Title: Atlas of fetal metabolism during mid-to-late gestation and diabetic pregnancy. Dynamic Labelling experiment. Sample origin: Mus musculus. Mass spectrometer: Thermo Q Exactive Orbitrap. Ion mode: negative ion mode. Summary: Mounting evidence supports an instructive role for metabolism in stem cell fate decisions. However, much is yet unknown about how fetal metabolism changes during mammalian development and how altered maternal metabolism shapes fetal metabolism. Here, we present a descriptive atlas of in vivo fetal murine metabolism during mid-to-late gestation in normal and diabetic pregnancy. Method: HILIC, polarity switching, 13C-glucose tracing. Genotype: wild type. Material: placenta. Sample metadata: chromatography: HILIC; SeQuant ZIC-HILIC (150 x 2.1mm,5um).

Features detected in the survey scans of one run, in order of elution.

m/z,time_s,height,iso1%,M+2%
156.9070,1265,9.6e3,-,-
250.0358,1275,1.1e4,-,-
160.0614,1275,8.7e3,-,-
224.0818,1278,9.2e3,-,-
232.9484,1282,3.9e4,-,-
166.0457,1282,2.1e4,-,-
214.9378,1282,1.2e4,-,-
154.0244,1282,9.1e3,-,-
447.9946,1285,3.0e4,-,-
355.0968,1285,1.7e4,-,-
276.9252,1285,1.6e4,-,-
552.7994,1285,1.6e4,-,-
352.8404,1285,1.3e4,-,-
125.0957,1285,1.0e4,-,-
99.0075,1285,9.9e3,-,-
182.0449,1285,9.3e3,-,-
150.0005,1285,9.1e3,-,-
330.8585,1288,1.2e4,-,-
169.1221,1288,1.1e4,-,-
161.0819,1288,1.0e4,-,-
338.8633,1288,9.4e3,-,-
332.9074,1292,2.3e4,-,-
126.0658,1292,1.1e4,-,-
234.8711,1292,9.9e3,-,-
130.0859,1292,9.6e3,-,-
154.9708,1295,1.0e5,-,-
156.9552,1298,1.3e4,-,-
176.0817,1298,1.2e4,-,-
206.0671,1298,1.0e4,-,-
310.8846,1298,1.0e4,-,-
94.0076,1301,2.1e4,-,-
314.8972,1301,1.3e4,-,-
327.9841,1301,1.2e4,-,-
158.0457,1301,1.1e4,-,-
237.8701,1301,1.0e4,-,-
162.9561,1305,4.3e4,-,-
149.0594,1305,1.2e4,-,-
198.9654,1305,1.1e4,-,-
354.8896,1311,1.3e4,-,-
97.0281,1311,1.1e4,-,-
160.0614,1311,9.0e3,-,-
370.8922,1315,2.6e4,-,-
525.9708,1315,1.2e4,-,-
174.9658,1315,1.1e4,-,-
226.1076,1315,1.1e4,-,-
76.9810,1318,1.6e4,-,-
274.9175,1318,1.2e4,-,-
233.9357,1318,1.2e4,-,-
71.0124,1318,1.1e4,-,-
334.8842,1321,1.2e4,-,-
288.0695,1324,3.2e4,-,-
96.9959,1324,2.0e4,-,-
377.1408,1328,1.7e4,-,-
166.0245,1328,1.3e4,-,-
208.0968,1328,1.1e4,-,-
197.0810,1328,1.0e4,-,-
182.9873,1331,1.1e4,-,-
139.0386,1331,1.1e4,-,-
153.0907,1331,1.1e4,-,-
122.0709,1331,1.0e4,-,-
242.1030,1331,9.7e3,-,-
145.0393,1331,9.1e3,-,-
366.0462,1334,1.5e4,-,-
206.0557,1334,1.3e4,-,-
229.0714,1334,1.1e4,-,-
298.9126,1334,1.0e4,-,-
157.0604,1334,9.9e3,-,-
388.0285,1338,1.8e4,-,-
469.9761,1338,1.7e4,-,-
115.0135,1338,1.6e4,-,-
103.0023,1338,1.2e4,-,-
260.1283,1338,9.1e3,-,-
223.1078,1338,9.0e3,-,-
94.9884,1344,1.3e4,-,-
125.0957,1344,1.0e4,-,-
276.9002,1348,5.5e4,-,-
240.1423,1348,2.0e4,-,-
262.1441,1348,1.3e4,-,-
125.0230,1348,9.8e3,-,-
137.0593,1348,9.4e3,-,-
234.9562,1351,2.1e4,-,-
393.9555,1351,1.1e4,-,-
416.8523,1354,2.9e4,-,-
96.0440,1354,1.0e4,-,-
234.9438,1358,6.6e4,-,-
100.0026,1358,5.8e4,-,-
316.8922,1358,4.9e4,-,-
482.8225,1358,3.1e4,-,-
342.8713,1358,2.8e4,-,-
216.9334,1358,2.1e4,-,-
343.8692,1358,1.6e4,-,-
120.9950,1361,5.3e4,-,-
382.8639,1361,4.4e4,-,-
300.9155,1361,3.5e4,-,-
355.8771,1361,3.2e4,-,-
448.8351,1361,3.0e4,-,-
366.8870,1361,1.7e4,-,-
131.0699,1361,1.0e4,-,-
266.9282,1364,6.6e4,-,-
306.9206,1364,5.0e4,-,-
310.8765,1364,4.6e4,-,-
240.9487,1364,4.4e4,-,-
151.0610,1364,2.5e4,-,-
340.9077,1364,2.2e4,-,-
207.1127,1364,1.3e4,-,-
123.0437,1364,1.2e4,-,-
150.0294,1367,9.2e4,-,-
372.8919,1367,5.2e4,-,-
350.8688,1367,4.2e4,-,-
155.0447,1367,4.1e4,-,-
94.0284,1367,3.8e4,-,-
154.0608,1367,3.8e4,-,-
168.0401,1367,3.7e4,-,-
438.8634,1367,2.7e4,-,-
406.8794,1367,2.6e4,-,-
141.0655,1367,2.5e4,-,-
129.0291,1367,2.5e4,-,-
488.8268,1367,2.3e4,-,-
232.0829,1367,1.9e4,-,-
346.9126,1367,1.7e4,-,-
169.0604,1367,1.6e4,-,-
99.0186,1371,1.1e5,-,-
96.0076,1371,1.0e5,-,-
138.0294,1371,8.7e4,-,-
75.0073,1371,8.0e4,-,-
135.0185,1371,5.2e4,-,-
151.0499,1371,5.1e4,-,-
179.0560,1371,4.9e4,-,-
193.0718,1371,4.2e4,-,-
416.8395,1371,3.9e4,-,-
478.8558,1371,3.1e4,-,-
182.0558,1371,2.9e4,-,-
456.8330,1371,2.8e4,-,-
122.0233,1371,2.7e4,-,-
127.0134,1371,2.5e4,-,-
112.0026,1371,2.5e4,-,-
408.8559,1371,2.5e4,-,-
280.9414,1371,2.4e4,-,-
167.0448,1371,2.4e4,-,-
391.8653,1371,2.1e4,-,-
210.0796,1371,2.1e4,-,-
412.8843,1371,2.0e4,-,-
79.0287,1371,1.9e4,-,-
540.8175,1371,1.8e4,-,-
76.0026,1371,1.8e4,-,-
244.0830,1371,1.3e4,-,-
168.0652,1371,1.3e4,-,-
546.8227,1374,1.6e5,-,-
111.0186,1374,1.6e5,-,-
82.0284,1374,1.5e5,-,-
121.0393,1374,1.5e5,-,-
718.7584,1374,1.5e5,-,-
137.0342,1374,1.5e5,-,-
110.0345,1374,1.5e5,-,-
108.0189,1374,1.4e5,-,-
163.0611,1374,1.4e5,-,-
92.0240,1374,1.4e5,-,-
930.6868,1374,1.4e5,-,-
80.9638,1374,1.3e5,-,-
113.0342,1374,1.3e5,-,-
145.0507,1374,1.3e5,-,-
95.0236,1374,1.3e5,-,-
119.0236,1374,1.2e5,-,-
124.0501,1374,1.2e5,-,-
123.0549,1374,1.2e5,-,-
123.0185,1374,1.1e5,-,-
175.0612,1374,1.1e5,-,-
118.0396,1374,1.1e5,-,-
152.0451,1374,1.1e5,-,-
97.0393,1374,1.0e5,-,-
632.7905,1374,9.9e4,-,-
166.0604,1374,9.8e4,-,-
164.0451,1374,9.8e4,-,-
559.8123,1374,9.6e4,-,-
114.0182,1374,9.4e4,-,-
665.7765,1374,9.3e4,-,-
133.0393,1374,8.9e4,-,-
81.0444,1374,8.7e4,-,-
146.0345,1374,8.5e4,-,-
127.0498,1374,8.5e4,-,-
189.0769,1374,8.1e4,-,-
149.0454,1374,8.0e4,-,-
110.0233,1374,7.9e4,-,-
187.0611,1374,7.9e4,-,-
162.0658,1374,7.8e4,-,-
139.0498,1374,7.8e4,-,-
72.0077,1374,7.2e4,-,-
160.0502,1374,7.1e4,-,-
140.0451,1374,7.0e4,-,-
112.0390,1374,6.9e4,-,-
178.0609,1374,6.8e4,-,-
100.0026,1374,6.8e4,-,-
120.0188,1374,6.5e4,-,-
173.0455,1374,6.4e4,-,-
135.0549,1374,6.3e4,-,-
161.0455,1374,6.2e4,-,-
111.0549,1374,6.2e4,-,-
116.0240,1374,5.9e4,-,-
141.0291,1374,5.5e4,-,-
191.0562,1374,5.5e4,-,-
100.0390,1374,5.3e4,-,-
85.0029,1374,4.9e4,-,-
138.0658,1374,4.8e4,-,-
202.0722,1374,4.8e4,-,-
176.0452,1374,4.7e4,-,-
153.0291,1374,4.7e4,-,-
76.9866,1374,4.6e4,-,-
149.0342,1374,4.5e4,-,-
126.0294,1374,4.5e4,-,-
162.0295,1374,4.3e4,-,-
135.0298,1374,4.2e4,-,-
205.0719,1374,4.1e4,-,-
93.0080,1374,4.1e4,-,-
98.0345,1374,3.8e4,-,-
180.0401,1374,3.4e4,-,-
177.0404,1374,3.3e4,-,-
137.0453,1374,3.3e4,-,-
126.0182,1374,3.1e4,-,-
194.0559,1374,3.0e4,-,-
190.0609,1374,2.8e4,-,-
216.0879,1374,2.8e4,-,-
189.0406,1374,2.6e4,-,-
72.9917,1374,2.5e4,-,-
97.0029,1374,2.4e4,-,-
159.0298,1374,2.4e4,-,-
218.0672,1374,2.3e4,-,-
85.0393,1374,2.3e4,-,-
351.8886,1374,2.3e4,-,-
94.0032,1374,2.2e4,-,-
180.0765,1374,2.2e4,-,-
154.0495,1374,2.2e4,-,-
114.9502,1374,2.2e4,-,-
127.0386,1374,2.0e4,-,-
128.0702,1374,1.9e4,-,-
140.0339,1374,1.9e4,-,-
124.0137,1374,1.9e4,-,-
176.0563,1374,1.8e4,-,-
163.0500,1374,1.8e4,-,-
594.7911,1374,1.6e4,-,-
219.0875,1374,1.6e4,-,-
207.0876,1374,1.6e4,-,-
221.0669,1374,1.6e4,-,-
141.0543,1374,1.5e4,-,-
646.7820,1374,1.4e4,-,-
139.0750,1374,1.3e4,-,-
156.1015,1374,1.2e4,-,-
130.0396,1377,1.6e5,-,-
120.0552,1377,1.6e5,-,-
150.0658,1377,1.4e5,-,-
121.0505,1377,1.1e5,-,-
131.0350,1377,1.1e5,-,-
195.9046,1377,1.0e5,-,-
291.1990,1377,1.0e5,-,-
133.0505,1377,9.5e4,-,-
157.0505,1377,8.6e4,-,-
159.0663,1377,7.3e4,-,-
147.0662,1377,6.6e4,-,-
82.0397,1377,6.1e4,-,-
177.0769,1377,5.4e4,-,-
144.0553,1377,5.0e4,-,-
146.0709,1377,4.8e4,-,-
199.0058,1377,4.7e4,-,-
115.0498,1377,4.6e4,-,-
277.1833,1377,4.6e4,-,-
384.8745,1377,4.4e4,-,-
201.0768,1377,4.4e4,-,-
108.0553,1377,4.0e4,-,-
90.0083,1377,3.4e4,-,-
190.0722,1377,3.1e4,-,-
186.0772,1377,3.0e4,-,-
173.0817,1377,2.8e4,-,-
198.0772,1377,2.8e4,-,-
172.0615,1377,2.7e4,-,-
184.0610,1377,2.5e4,-,-
138.0546,1377,2.2e4,-,-
135.0662,1377,2.1e4,-,-
96.0553,1377,2.1e4,-,-
87.0550,1377,2.1e4,-,-
404.8705,1377,1.9e4,-,-
474.8458,1377,1.8e4,-,-
109.0281,1377,1.7e4,-,-
801.8379,1377,1.6e4,-,-
137.0230,1377,1.6e4,-,-
142.0858,1377,1.5e4,-,-
194.9510,1381,1.6e5,-,-
77.9682,1381,1.3e5,-,-
381.2016,1381,1.2e5,17,-
272.8824,1381,1.2e5,-,-
232.9236,1381,1.2e5,-,-
96.9834,1381,1.2e5,-,-
207.1378,1381,1.2e5,-,-
260.1283,1381,1.1e5,-,-
78.9654,1381,1.0e5,-,-
232.9359,1381,9.6e4,-,-
241.2162,1381,8.5e4,-,-
299.2582,1381,8.0e4,-,-
110.9385,1381,7.2e4,-,-
351.1913,1381,6.8e4,-,-
253.1436,1381,6.1e4,-,-
297.2425,1381,6.0e4,-,-
173.9562,1381,5.9e4,-,-
166.0456,1381,5.7e4,-,-
234.1488,1381,5.4e4,-,-
155.9454,1381,5.1e4,-,-
250.0357,1381,4.7e4,-,-
166.0462,1381,4.2e4,-,-
434.8533,1381,3.8e4,-,-
118.0032,1381,3.0e4,-,-
279.2321,1381,2.9e4,-,-
151.0749,1381,2.7e4,-,-
207.0504,1381,2.2e4,-,-
220.1458,1384,1.7e5,-,-
109.9406,1384,1.6e5,-,-
114.9348,1384,1.2e5,-,-
139.9366,1384,1.2e5,-,-
133.0644,1384,1.1e5,-,-
176.9404,1384,1.0e5,-,-
186.1122,1384,7.7e4,-,-
134.9841,1384,7.5e4,-,-
235.1693,1384,6.9e4,-,-
111.9360,1384,6.5e4,-,-
108.0204,1384,5.4e4,-,-
116.9329,1384,4.9e4,-,-
126.9035,1384,3.8e4,-,-
141.9363,1384,3.6e4,-,-
168.0567,1384,3.6e4,-,-
216.9331,1384,2.5e4,-,-
223.1328,1384,2.2e4,-,-
377.1409,1384,2.1e4,-,-
166.0626,1384,1.6e4,-,-
191.1064,1384,1.6e4,-,-
331.2664,1387,1.6e5,18,-
254.2481,1387,5.8e4,-,-
163.0386,1387,2.5e4,-,-
101.9794,1387,1.1e4,-,-
224.9148,1387,1.1e4,-,-
378.9851,1387,1.1e4,-,-
200.9561,1390,5.8e4,-,-
275.0901,1390,2.7e4,-,-
167.1176,1390,2.1e4,-,-
183.0801,1394,2.9e4,-,-
478.8558,1394,2.1e4,-,-
438.8639,1394,1.6e4,-,-
412.8847,1394,1.1e4,-,-
735.8662,1397,1.6e4,-,-
105.0543,1400,8.9e3,-,-
121.0644,1400,8.8e3,-,-
133.9903,1404,1.2e4,-,-
229.0707,1404,1.0e4,-,-
71.0124,1404,8.1e3,-,-
141.0014,1404,7.6e3,-,-
111.0073,1411,7.2e3,-,-
404.8708,1414,9.0e3,-,-
897.7005,1414,7.8e3,-,-
180.0323,1424,7.1e4,-,-
152.0373,1424,2.3e4,-,-
293.1499,1424,8.0e3,-,-
403.1837,1424,6.9e3,-,-
152.0008,1424,6.7e3,-,-
666.7766,1428,9.2e3,-,-
403.0286,1431,2.2e4,-,-
215.0914,1431,1.3e4,-,-
405.0289,1435,1.5e4,-,-
166.0167,1435,1.4e4,-,-
145.0856,1435,1.1e4,-,-
458.8253,1435,8.9e3,-,-
239.1286,1435,7.8e3,-,-
211.0964,1435,7.0e3,-,-
116.9194,1438,1.1e4,-,-
197.0808,1438,1.0e4,-,-
227.1279,1442,9.1e3,-,-
215.0550,1442,9.0e3,-,-
158.0810,1442,8.3e3,-,-
253.1437,1445,9.8e3,-,-
281.1498,1445,9.0e3,-,-
254.1026,1445,8.9e3,-,-
155.0336,1448,1.3e4,-,-
198.9532,1448,9.4e3,-,-
154.0608,1448,9.3e3,-,-
124.0059,1452,2.1e4,-,-
145.0504,1452,1.9e4,-,-
162.0659,1452,1.4e4,-,-
88.0471,1452,1.0e4,-,-
186.0767,1452,9.1e3,-,-
130.0940,1452,6.8e3,-,-
146.0710,1455,1.2e4,-,-
149.0454,1455,1.1e4,-,-
94.9824,1455,1.0e4,-,-
243.0864,1455,1.0e4,-,-
177.0768,1455,9.3e3,-,-
139.0750,1455,7.8e3,-,-
297.0460,1455,7.6e3,-,-
210.1124,1459,1.2e4,-,-
646.7823,1459,1.2e4,-,-
251.1644,1459,9.2e3,-,-
100.0026,1459,7.6e3,-,-
146.0345,1462,1.0e4,-,-
241.1437,1462,9.2e3,-,-
187.1327,1462,9.2e3,-,-
172.0605,1462,9.0e3,-,-
